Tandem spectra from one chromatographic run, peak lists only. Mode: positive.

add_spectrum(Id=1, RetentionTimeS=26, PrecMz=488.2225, moz=[101.071, 127.086, 129.065, 129.101, 132.066, 143.081, 171.076, 173.055, 186.124, 187.071, 195.076, 196.078, 223.071, 224.076, 244.094, 260.124, 294.144, 299.172, 322.138, 357.179, 414.195, 480.701], rel_int=[77, 64, 158, 270, 169, 60, 134, 73, 137, 103, 394, 89, 999, 107, 80, 140, 125, 108, 67, 161, 157, 61])

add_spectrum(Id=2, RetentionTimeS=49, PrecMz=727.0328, moz=[155.083, 195.009, 210.973, 228.986, 246.994, 265.007, 283.017, 303.039, 321.048, 322.054, 339.058, 340.058, 382.992, 401.004, 402.013, 405.034, 410.014, 419.015, 420.015, 421.010, 437.023, 439.024], rel_int=[78, 72, 340, 311, 549, 860, 197, 322, 336, 99, 633, 98, 413, 265, 93, 88, 88, 999, 182, 70, 296, 98])

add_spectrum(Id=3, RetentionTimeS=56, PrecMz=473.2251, moz=[116.070, 187.107, 195.077, 196.081, 223.072, 224.077, 232.144, 294.144, 322.140], rel_int=[124, 41, 539, 53, 999, 144, 42, 136, 75])

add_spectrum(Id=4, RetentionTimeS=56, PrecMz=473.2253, moz=[116.071, 195.077, 196.080, 213.090, 223.072, 224.074, 232.144, 294.145, 322.141], rel_int=[104, 589, 69, 55, 999, 136, 40, 116, 101])

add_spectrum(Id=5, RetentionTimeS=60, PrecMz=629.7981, moz=[86.096, 143.118, 159.077, 171.078, 171.113, 204.136, 246.108, 258.110, 272.161, 298.098, 311.174, 383.157, 388.222, 398.205, 416.214, 422.195, 422.699, 473.235, 568.277, 586.283, 587.289, 621.294], rel_int=[178, 785, 400, 238, 635, 297, 191, 220, 217, 238, 253, 417, 215, 265, 474, 330, 175, 159, 160, 999, 309, 168])

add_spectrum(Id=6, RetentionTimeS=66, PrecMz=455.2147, moz=[116.070, 195.078, 196.080, 223.073, 224.075, 294.146, 322.139], rel_int=[158, 755, 94, 999, 93, 95, 43])

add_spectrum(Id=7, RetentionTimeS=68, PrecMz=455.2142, moz=[116.070, 166.051, 195.077, 196.080, 223.072, 224.075, 294.145, 322.140], rel_int=[129, 50, 733, 91, 999, 170, 86, 70])

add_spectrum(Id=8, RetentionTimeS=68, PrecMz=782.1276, moz=[144.081, 145.084, 161.108, 622.028], rel_int=[999, 104, 210, 144])

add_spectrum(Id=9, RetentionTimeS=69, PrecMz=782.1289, moz=[144.081, 145.085, 161.107, 622.029], rel_int=[999, 119, 198, 183])

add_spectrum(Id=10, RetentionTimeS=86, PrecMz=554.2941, moz=[86.059, 129.103, 143.082, 147.111, 155.082, 157.098, 169.135, 171.077, 185.092, 204.135, 214.120, 242.115, 243.117, 285.156, 313.150, 339.206, 367.199, 372.223, 398.221, 429.247, 518.775, 519.275], rel_int=[176, 120, 262, 112, 200, 169, 171, 999, 319, 301, 155, 852, 185, 264, 159, 145, 128, 249, 153, 477, 134, 130])

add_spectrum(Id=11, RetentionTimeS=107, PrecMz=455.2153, moz=[72.080, 116.069, 127.086, 155.083, 195.076, 196.083, 223.072, 224.074, 294.147], rel_int=[42, 222, 47, 50, 751, 54, 999, 118, 125])

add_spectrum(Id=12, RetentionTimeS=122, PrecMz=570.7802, moz=[86.060, 129.103, 143.080, 171.077, 189.088, 204.135, 214.123, 224.110, 256.165, 284.163, 285.157, 317.185, 318.189, 355.161, 371.158, 395.169, 429.208, 503.237, 513.226, 541.225, 542.225, 567.732], rel_int=[108, 96, 229, 999, 46, 99, 48, 44, 42, 172, 45, 276, 66, 52, 44, 45, 56, 42, 62, 104, 51, 55])

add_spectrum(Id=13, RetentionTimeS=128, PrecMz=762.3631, moz=[140.068, 143.082, 171.077, 175.121, 188.104, 242.116, 243.116, 299.134, 313.187, 341.180, 342.181, 370.174, 371.177, 398.204, 441.244, 469.239, 470.244, 597.294, 698.333, 698.834, 699.330, 762.362], rel_int=[382, 243, 549, 207, 360, 999, 165, 215, 408, 463, 328, 596, 175, 184, 337, 638, 203, 200, 696, 558, 224, 297])

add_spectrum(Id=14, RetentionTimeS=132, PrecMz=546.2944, moz=[70.064, 127.086, 129.101, 130.085, 141.102, 155.081, 156.087, 169.099, 169.135, 171.075, 186.127, 204.133, 226.119, 227.125, 268.133, 269.162, 297.157, 339.206, 367.202, 372.226, 429.246, 511.272], rel_int=[166, 148, 197, 126, 284, 553, 164, 393, 164, 297, 147, 182, 999, 140, 129, 260, 286, 200, 149, 207, 556, 118])

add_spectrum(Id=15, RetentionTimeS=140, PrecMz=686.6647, moz=[70.064, 127.086, 155.082, 159.076, 171.077, 175.119, 256.131, 268.129, 544.601, 582.299, 582.800, 601.290, 601.625, 633.641, 633.976, 634.308, 634.643, 634.974, 652.648, 652.978, 683.344, 686.665], rel_int=[139, 165, 149, 114, 151, 142, 105, 134, 76, 221, 184, 145, 140, 874, 999, 609, 193, 71, 62, 89, 79, 157])

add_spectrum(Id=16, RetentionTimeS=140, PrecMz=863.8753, moz=[155.081, 159.076, 172.107, 187.073, 242.114, 300.118, 329.196, 414.163, 428.178, 541.227, 650.292, 650.791, 651.295, 693.804, 758.361, 759.365, 762.335, 770.844, 771.345, 771.845, 772.344, 863.876], rel_int=[229, 68, 86, 72, 411, 102, 101, 74, 261, 78, 391, 263, 115, 78, 492, 207, 163, 999, 844, 399, 162, 711])

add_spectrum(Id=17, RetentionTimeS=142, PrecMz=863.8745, moz=[86.057, 155.083, 171.078, 242.113, 258.112, 299.136, 429.184, 642.295, 642.802, 650.292, 650.788, 685.301, 758.363, 759.366, 762.335, 770.843, 771.342, 771.849, 772.346, 861.750, 862.081, 863.873], rel_int=[133, 233, 117, 240, 137, 126, 135, 173, 155, 369, 182, 110, 520, 187, 152, 999, 792, 450, 276, 155, 160, 808])

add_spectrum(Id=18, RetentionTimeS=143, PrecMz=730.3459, moz=[141.066, 155.081, 159.077, 171.077, 187.072, 270.108, 288.117, 327.128, 333.177, 384.697, 405.199, 469.733, 501.266, 518.259, 518.760, 519.259, 615.301, 615.639, 667.989, 671.335, 672.337, 724.344], rel_int=[252, 280, 885, 186, 999, 227, 217, 316, 185, 176, 197, 196, 195, 883, 476, 253, 230, 209, 169, 347, 179, 202])

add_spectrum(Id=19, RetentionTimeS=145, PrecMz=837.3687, moz=[86.057, 171.077, 188.101, 242.148, 243.109, 299.131, 299.171, 300.122, 301.117, 329.194, 379.682, 380.186, 460.232, 471.186, 645.309, 650.287, 650.787, 651.290, 758.360, 759.367, 760.362, 829.396], rel_int=[148, 287, 85, 142, 110, 88, 127, 125, 162, 186, 175, 119, 103, 104, 101, 389, 200, 97, 999, 300, 239, 112])

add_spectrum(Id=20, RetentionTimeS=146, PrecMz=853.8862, moz=[173.055, 175.118, 200.103, 258.109, 302.098, 361.182, 373.135, 412.150, 430.158, 483.182, 501.193, 511.255, 511.756, 512.260, 529.272, 586.293, 629.249, 668.257, 686.271, 754.380, 845.375, 853.886], rel_int=[146, 160, 136, 132, 423, 144, 166, 129, 243, 156, 392, 542, 288, 123, 175, 277, 254, 123, 316, 235, 122, 999])

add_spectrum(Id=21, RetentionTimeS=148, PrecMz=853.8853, moz=[102.054, 127.086, 155.083, 286.140, 302.096, 315.129, 331.162, 361.182, 373.134, 430.154, 501.228, 502.232, 511.255, 511.758, 512.255, 529.268, 586.290, 611.242, 629.253, 686.274, 754.382, 853.885], rel_int=[65, 65, 66, 92, 202, 63, 158, 92, 81, 95, 999, 185, 262, 168, 75, 89, 116, 70, 104, 114, 94, 403])

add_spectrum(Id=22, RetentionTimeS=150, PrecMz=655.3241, moz=[127.084, 129.101, 143.082, 143.117, 155.082, 171.076, 171.112, 204.133, 226.118, 260.124, 283.134, 299.170, 311.169, 315.167, 357.175, 358.176, 368.223, 396.189, 414.199, 477.724, 485.233, 486.233], rel_int=[188, 103, 155, 477, 260, 237, 186, 114, 100, 348, 112, 203, 149, 192, 999, 293, 87, 95, 296, 103, 396, 145])

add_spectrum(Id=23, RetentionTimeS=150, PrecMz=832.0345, moz=[155.079, 171.077, 231.133, 272.171, 299.134, 299.169, 300.120, 301.116, 344.180, 379.682, 414.166, 460.233, 497.195, 641.777, 645.298, 650.284, 650.789, 758.356, 759.354, 760.356, 771.337, 830.393], rel_int=[141, 153, 199, 93, 203, 93, 294, 133, 90, 357, 167, 165, 130, 168, 99, 375, 268, 999, 470, 238, 110, 105])

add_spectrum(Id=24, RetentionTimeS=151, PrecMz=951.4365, moz=[70.064, 155.080, 211.105, 256.128, 268.128, 357.177, 369.175, 426.198, 624.297, 738.346, 794.358, 823.379, 823.872, 871.903, 872.403, 872.904, 873.408, 900.411, 900.908, 941.931, 942.432, 951.435], rel_int=[78, 43, 43, 119, 109, 147, 48, 81, 81, 45, 84, 57, 41, 650, 589, 273, 103, 46, 48, 45, 50, 999])

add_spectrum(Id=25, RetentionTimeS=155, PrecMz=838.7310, moz=[155.081, 171.075, 214.118, 242.113, 268.128, 339.166, 372.222, 398.219, 429.242, 498.229, 518.771, 519.272, 618.776, 619.279, 639.321, 639.819, 739.325, 739.830, 795.428, 796.430, 808.402, 838.732], rel_int=[302, 861, 259, 999, 401, 351, 267, 379, 504, 256, 647, 469, 528, 439, 565, 502, 461, 244, 944, 389, 254, 488])

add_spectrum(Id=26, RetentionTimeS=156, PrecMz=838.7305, moz=[127.085, 155.080, 171.075, 242.113, 268.128, 339.164, 429.243, 438.194, 518.771, 519.272, 618.783, 619.282, 639.320, 639.820, 739.328, 756.366, 756.872, 795.429, 796.435, 808.396, 808.899, 838.727], rel_int=[802, 999, 777, 724, 443, 474, 508, 421, 630, 484, 420, 300, 421, 459, 404, 779, 460, 731, 266, 304, 283, 362])

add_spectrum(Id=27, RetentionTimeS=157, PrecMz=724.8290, moz=[102.053, 129.065, 147.111, 159.075, 187.070, 213.085, 230.112, 231.095, 258.107, 270.106, 288.116, 333.174, 341.145, 359.155, 398.163, 404.209, 416.174, 469.198, 487.211, 574.239, 721.345, 724.823], rel_int=[664, 626, 392, 747, 746, 589, 721, 356, 999, 468, 487, 661, 410, 574, 436, 783, 586, 362, 626, 366, 726, 872])

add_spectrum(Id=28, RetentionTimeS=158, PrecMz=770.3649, moz=[70.063, 86.060, 127.086, 155.080, 171.075, 175.118, 242.112, 268.128, 299.129, 300.116, 319.171, 325.149, 343.156, 454.190, 474.231, 529.304, 586.323, 740.318, 747.361, 754.406, 766.869, 770.361], rel_int=[112, 96, 999, 662, 159, 162, 105, 221, 96, 127, 105, 125, 114, 186, 168, 107, 99, 135, 175, 146, 113, 474])

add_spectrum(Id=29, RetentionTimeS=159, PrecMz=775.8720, moz=[70.063, 127.085, 128.088, 155.080, 171.074, 268.127, 300.117, 319.172, 325.148, 397.169, 454.191, 529.304, 586.328, 669.277, 698.835, 699.339, 740.312, 747.362, 747.863, 754.410, 755.413, 775.870], rel_int=[129, 800, 67, 622, 68, 105, 74, 109, 87, 87, 141, 73, 96, 77, 65, 68, 81, 157, 110, 135, 69, 999])

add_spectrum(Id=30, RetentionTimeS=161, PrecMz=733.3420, moz=[127.085, 155.080, 171.076, 198.086, 242.112, 268.127, 273.117, 544.280, 545.282, 545.764, 546.266, 594.287, 594.790, 595.292, 622.797, 623.300, 640.311, 640.812, 641.315, 730.344, 730.845, 731.341], rel_int=[244, 209, 224, 122, 175, 97, 171, 443, 166, 140, 101, 999, 701, 239, 151, 145, 344, 227, 93, 280, 185, 96])

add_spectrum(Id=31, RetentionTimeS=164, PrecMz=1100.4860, moz=[242.115, 301.113, 344.156, 372.150, 414.161, 474.229, 475.232, 585.261, 595.247, 613.254, 614.258, 662.290, 755.331, 793.862, 794.363, 914.414, 914.913, 915.418, 915.907, 1073.501, 1074.505, 1100.484], rel_int=[90, 94, 98, 259, 84, 343, 64, 101, 72, 385, 107, 150, 60, 135, 88, 370, 351, 204, 61, 189, 116, 999])

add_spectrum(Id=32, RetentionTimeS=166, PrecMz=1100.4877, moz=[171.076, 242.112, 301.118, 344.157, 372.151, 414.160, 474.232, 475.236, 585.265, 613.256, 614.261, 662.292, 793.867, 794.361, 794.866, 914.411, 914.916, 915.411, 915.913, 1073.502, 1074.505, 1100.488], rel_int=[148, 224, 185, 112, 360, 125, 588, 93, 191, 582, 189, 263, 173, 105, 100, 534, 516, 232, 92, 255, 123, 999])

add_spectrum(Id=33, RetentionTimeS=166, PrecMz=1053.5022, moz=[175.119, 242.116, 357.139, 360.195, 386.165, 431.235, 710.297, 726.298, 774.894, 802.904, 803.407, 836.355, 854.362, 855.367, 980.527, 980.973, 981.476, 981.971, 982.479, 1043.995, 1044.493, 1053.501], rel_int=[68, 70, 151, 69, 66, 136, 62, 69, 61, 79, 82, 87, 280, 101, 250, 205, 231, 101, 63, 61, 67, 999])

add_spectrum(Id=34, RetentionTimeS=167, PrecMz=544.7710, moz=[86.059, 120.080, 127.087, 129.102, 143.081, 147.113, 155.082, 171.077, 177.102, 217.119, 226.156, 242.113, 244.166, 301.187, 357.140, 372.225, 414.162, 442.726, 443.227, 443.729, 485.235, 528.313], rel_int=[343, 651, 94, 96, 312, 91, 97, 428, 746, 110, 102, 174, 351, 446, 157, 350, 121, 999, 498, 142, 135, 199])

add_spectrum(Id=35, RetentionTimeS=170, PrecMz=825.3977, moz=[70.064, 127.087, 155.082, 171.077, 173.094, 177.056, 268.129, 286.141, 302.172, 399.227, 400.227, 456.248, 457.247, 504.731, 611.288, 612.301, 624.337, 641.339, 642.290, 681.350, 823.890, 825.400], rel_int=[67, 124, 257, 79, 82, 103, 81, 53, 287, 999, 230, 289, 58, 57, 177, 75, 99, 57, 158, 59, 54, 169])

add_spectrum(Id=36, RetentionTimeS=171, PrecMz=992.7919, moz=[127.086, 226.122, 299.140, 300.121, 396.191, 464.242, 464.736, 528.294, 540.242, 593.274, 594.272, 611.278, 612.287, 613.793, 614.296, 614.799, 629.336, 790.873, 819.381, 819.878, 927.465, 928.485], rel_int=[220, 252, 153, 406, 191, 363, 162, 263, 279, 149, 148, 999, 350, 794, 539, 158, 202, 181, 160, 165, 805, 291])

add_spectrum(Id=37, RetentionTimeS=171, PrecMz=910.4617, moz=[155.084, 226.118, 343.161, 380.196, 398.170, 414.236, 415.239, 471.258, 497.241, 508.260, 508.773, 568.237, 568.311, 569.317, 570.318, 722.347, 761.054, 815.089, 839.432, 892.459, 893.450, 910.466], rel_int=[31, 41, 24, 49, 26, 89, 23, 41, 27, 43, 25, 29, 482, 131, 32, 37, 31, 24, 25, 35, 23, 999])

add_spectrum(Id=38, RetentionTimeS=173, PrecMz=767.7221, moz=[86.060, 136.076, 155.083, 169.135, 171.078, 193.099, 204.136, 254.153, 285.121, 325.190, 328.165, 356.159, 396.155, 459.259, 558.798, 559.297, 694.027, 694.361, 694.695, 695.030, 712.402, 736.393], rel_int=[161, 283, 185, 216, 327, 512, 165, 147, 713, 149, 139, 316, 295, 219, 300, 179, 919, 999, 642, 320, 211, 173])

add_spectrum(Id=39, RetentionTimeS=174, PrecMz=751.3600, moz=[70.064, 127.088, 155.083, 171.078, 241.094, 268.132, 270.111, 285.160, 287.103, 303.182, 367.202, 384.155, 544.288, 545.290, 559.785, 608.314, 608.815, 609.316, 653.294, 748.380, 749.382, 751.359], rel_int=[110, 98, 115, 170, 95, 98, 138, 100, 110, 97, 101, 140, 585, 171, 99, 999, 650, 245, 161, 290, 127, 403])

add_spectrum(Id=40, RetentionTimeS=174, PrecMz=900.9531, moz=[127.087, 155.083, 268.132, 319.178, 325.154, 339.204, 521.276, 522.278, 578.300, 579.302, 612.308, 612.807, 715.344, 738.884, 739.380, 772.363, 823.920, 824.411, 843.402, 872.444, 872.944, 900.953], rel_int=[247, 208, 54, 30, 68, 28, 124, 36, 102, 28, 47, 27, 45, 42, 33, 39, 46, 34, 30, 38, 37, 999])

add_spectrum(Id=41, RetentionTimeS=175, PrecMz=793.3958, moz=[155.083, 171.078, 172.074, 243.113, 269.127, 283.107, 284.164, 300.134, 326.150, 343.178, 354.146, 355.203, 371.172, 399.204, 416.230, 483.261, 608.315, 608.816, 609.315, 733.370, 734.374, 793.395], rel_int=[285, 717, 239, 281, 413, 384, 429, 528, 853, 370, 758, 228, 472, 264, 532, 257, 953, 539, 233, 999, 367, 379])

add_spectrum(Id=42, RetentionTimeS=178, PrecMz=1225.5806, moz=[302.174, 399.232, 400.238, 416.194, 437.211, 624.348, 681.369, 770.336, 782.415, 783.430, 827.357, 828.371, 892.942, 1039.513, 1040.505, 1081.183, 1081.520, 1081.859, 1082.187, 1130.226, 1208.589, 1225.586], rel_int=[42, 333, 54, 35, 41, 40, 87, 60, 44, 53, 116, 46, 49, 110, 85, 36, 47, 64, 40, 36, 46, 999])

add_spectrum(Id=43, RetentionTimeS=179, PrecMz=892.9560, moz=[70.064, 127.087, 155.083, 169.136, 268.133, 319.174, 325.155, 505.277, 521.276, 522.282, 562.302, 578.299, 604.314, 699.346, 731.383, 756.372, 815.918, 816.421, 827.408, 864.448, 864.945, 892.956], rel_int=[35, 255, 218, 36, 40, 36, 43, 24, 87, 25, 24, 74, 49, 32, 25, 36, 50, 42, 24, 45, 38, 999])

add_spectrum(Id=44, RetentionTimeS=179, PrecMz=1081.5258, moz=[155.082, 171.079, 281.125, 400.196, 474.238, 475.237, 527.284, 563.782, 644.345, 734.859, 735.365, 735.859, 887.425, 887.934, 888.430, 892.960, 893.456, 982.156, 990.496, 1069.533, 1075.522, 1081.522], rel_int=[154, 146, 91, 96, 362, 96, 126, 129, 111, 572, 410, 94, 218, 141, 182, 98, 93, 106, 89, 124, 102, 999])

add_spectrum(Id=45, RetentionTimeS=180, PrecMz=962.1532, moz=[127.087, 155.083, 171.115, 183.151, 268.168, 311.175, 408.228, 426.238, 521.312, 539.325, 578.334, 596.345, 763.375, 763.708, 852.430, 852.761, 853.096, 862.918, 863.423, 871.435, 871.766, 962.152], rel_int=[109, 184, 110, 155, 123, 170, 112, 115, 99, 141, 126, 221, 123, 154, 120, 134, 122, 117, 102, 142, 120, 999])

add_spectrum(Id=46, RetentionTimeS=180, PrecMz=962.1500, moz=[127.087, 143.119, 155.083, 171.113, 183.151, 268.167, 311.174, 329.185, 341.219, 408.226, 426.237, 511.327, 539.323, 568.349, 596.343, 763.375, 763.705, 852.758, 862.917, 863.421, 871.766, 962.150], rel_int=[156, 170, 226, 153, 243, 137, 212, 140, 150, 157, 172, 160, 163, 128, 277, 189, 161, 123, 136, 149, 134, 999])

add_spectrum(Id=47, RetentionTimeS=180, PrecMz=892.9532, moz=[127.087, 155.083, 156.086, 171.079, 268.130, 319.176, 325.153, 339.207, 493.278, 521.275, 578.294, 579.297, 604.309, 604.817, 731.383, 756.372, 815.916, 816.414, 864.444, 864.947, 890.452, 892.954], rel_int=[239, 272, 33, 50, 70, 44, 70, 43, 47, 103, 97, 59, 49, 59, 35, 38, 58, 38, 54, 42, 37, 999])

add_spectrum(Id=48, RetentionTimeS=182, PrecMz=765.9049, moz=[155.082, 169.098, 173.094, 175.119, 187.072, 226.120, 283.141, 303.179, 315.133, 465.209, 483.218, 496.288, 496.794, 524.803, 540.241, 556.322, 608.844, 609.340, 609.846, 637.355, 637.856, 765.906], rel_int=[515, 244, 230, 186, 361, 820, 214, 246, 188, 202, 242, 275, 231, 225, 352, 557, 561, 361, 197, 295, 327, 999])

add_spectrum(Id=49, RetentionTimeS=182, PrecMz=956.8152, moz=[127.086, 143.119, 155.082, 171.114, 183.151, 268.168, 311.172, 341.219, 426.236, 511.324, 521.313, 539.323, 578.331, 596.338, 597.348, 726.389, 758.034, 758.367, 854.919, 855.419, 866.769, 956.815], rel_int=[159, 161, 241, 193, 201, 152, 215, 142, 175, 182, 133, 250, 181, 259, 137, 132, 213, 135, 158, 124, 163, 999])

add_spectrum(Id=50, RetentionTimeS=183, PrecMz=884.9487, moz=[70.064, 127.086, 155.081, 173.091, 234.124, 252.133, 309.156, 319.176, 477.280, 505.276, 506.283, 562.297, 563.299, 604.303, 730.875, 731.378, 756.364, 807.909, 808.418, 827.404, 856.430, 884.947], rel_int=[41, 277, 335, 43, 41, 61, 76, 52, 43, 143, 42, 109, 37, 54, 61, 37, 61, 42, 41, 36, 59, 999])

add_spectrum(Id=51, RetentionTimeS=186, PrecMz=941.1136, moz=[101.069, 187.072, 226.118, 315.129, 339.165, 372.150, 394.169, 474.226, 540.238, 597.260, 659.339, 671.340, 671.830, 742.369, 756.368, 756.871, 757.375, 817.071, 817.403, 817.736, 836.410, 941.114], rel_int=[94, 177, 120, 138, 134, 212, 161, 284, 148, 250, 197, 110, 94, 95, 600, 404, 228, 113, 125, 105, 112, 999])

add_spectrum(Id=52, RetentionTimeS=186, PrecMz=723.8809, moz=[143.116, 171.076, 171.112, 172.071, 189.096, 211.179, 228.134, 239.175, 285.154, 325.148, 342.176, 353.216, 410.236, 411.241, 427.263, 428.263, 438.231, 455.257, 496.756, 497.258, 555.284, 612.307], rel_int=[359, 244, 286, 588, 245, 486, 279, 301, 557, 389, 999, 560, 809, 208, 852, 235, 398, 384, 549, 264, 233, 561])

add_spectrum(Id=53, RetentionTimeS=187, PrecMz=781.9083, moz=[171.075, 197.127, 200.102, 242.147, 257.123, 268.164, 270.144, 299.169, 325.184, 341.178, 342.211, 343.215, 370.205, 425.213, 442.237, 469.236, 597.309, 597.810, 598.312, 639.342, 725.385, 781.907], rel_int=[521, 293, 246, 231, 819, 244, 307, 218, 240, 244, 999, 211, 699, 258, 327, 209, 819, 401, 236, 204, 574, 306])

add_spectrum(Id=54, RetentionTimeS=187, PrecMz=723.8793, moz=[86.094, 143.080, 155.079, 171.075, 172.071, 173.091, 189.093, 211.177, 228.133, 254.147, 260.124, 285.154, 342.173, 353.215, 410.237, 427.262, 437.245, 455.258, 526.331, 536.315, 554.323, 612.301], rel_int=[369, 294, 448, 302, 592, 455, 324, 407, 480, 470, 999, 710, 654, 515, 723, 918, 404, 745, 644, 360, 764, 380])

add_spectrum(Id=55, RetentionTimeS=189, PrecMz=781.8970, moz=[86.095, 172.071, 240.132, 241.116, 268.128, 285.153, 286.138, 353.214, 354.202, 400.179, 412.178, 440.174, 457.200, 468.242, 496.756, 497.258, 525.262, 542.287, 553.257, 555.284, 570.282, 612.303], rel_int=[400, 453, 314, 564, 354, 648, 481, 403, 301, 321, 313, 804, 938, 303, 634, 353, 879, 839, 751, 444, 840, 999])

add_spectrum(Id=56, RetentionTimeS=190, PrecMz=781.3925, moz=[86.094, 171.075, 172.070, 240.132, 241.116, 268.127, 285.153, 286.139, 353.216, 354.200, 400.180, 412.180, 440.173, 457.200, 496.756, 497.260, 525.262, 542.285, 553.258, 555.283, 570.282, 612.302], rel_int=[618, 381, 543, 411, 655, 410, 538, 579, 455, 365, 306, 373, 747, 999, 584, 338, 917, 646, 662, 451, 800, 886])

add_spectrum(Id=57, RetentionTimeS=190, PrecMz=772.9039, moz=[70.062, 127.084, 155.079, 169.096, 187.070, 226.117, 258.105, 283.138, 303.175, 315.129, 354.174, 465.204, 483.217, 531.803, 540.237, 570.328, 615.842, 616.344, 644.355, 644.857, 679.870, 772.903], rel_int=[253, 215, 473, 226, 412, 588, 207, 326, 324, 217, 226, 231, 291, 256, 417, 486, 614, 444, 328, 336, 259, 999])

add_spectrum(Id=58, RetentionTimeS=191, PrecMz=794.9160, moz=[70.062, 129.100, 155.081, 169.131, 171.073, 173.091, 189.086, 197.126, 230.111, 252.130, 323.203, 351.203, 624.849, 625.350, 701.883, 702.388, 702.891, 703.387, 752.434, 792.380, 792.887, 794.917], rel_int=[129, 90, 283, 101, 100, 143, 150, 85, 100, 100, 161, 185, 209, 112, 999, 681, 352, 153, 86, 164, 172, 198])

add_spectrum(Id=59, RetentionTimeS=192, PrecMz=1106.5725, moz=[155.080, 244.127, 414.195, 493.238, 511.247, 512.247, 513.249, 568.267, 569.268, 570.273, 596.333, 693.390, 778.404, 779.410, 835.422, 863.450, 936.466, 1106.574], rel_int=[31, 54, 58, 30, 591, 159, 26, 342, 82, 24, 28, 50, 51, 27, 46, 35, 25, 999])

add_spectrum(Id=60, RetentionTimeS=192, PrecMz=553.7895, moz=[70.063, 127.084, 141.100, 143.116, 155.080, 169.095, 171.076, 171.111, 183.148, 187.106, 226.117, 240.169, 244.127, 254.149, 268.125, 268.162, 311.170, 325.146, 414.193, 493.240, 511.244, 512.252], rel_int=[610, 637, 294, 999, 685, 209, 172, 277, 433, 273, 175, 157, 806, 187, 270, 160, 173, 190, 242, 152, 609, 233])

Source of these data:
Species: Acinonyx jubatus
Instrument: maXis
Data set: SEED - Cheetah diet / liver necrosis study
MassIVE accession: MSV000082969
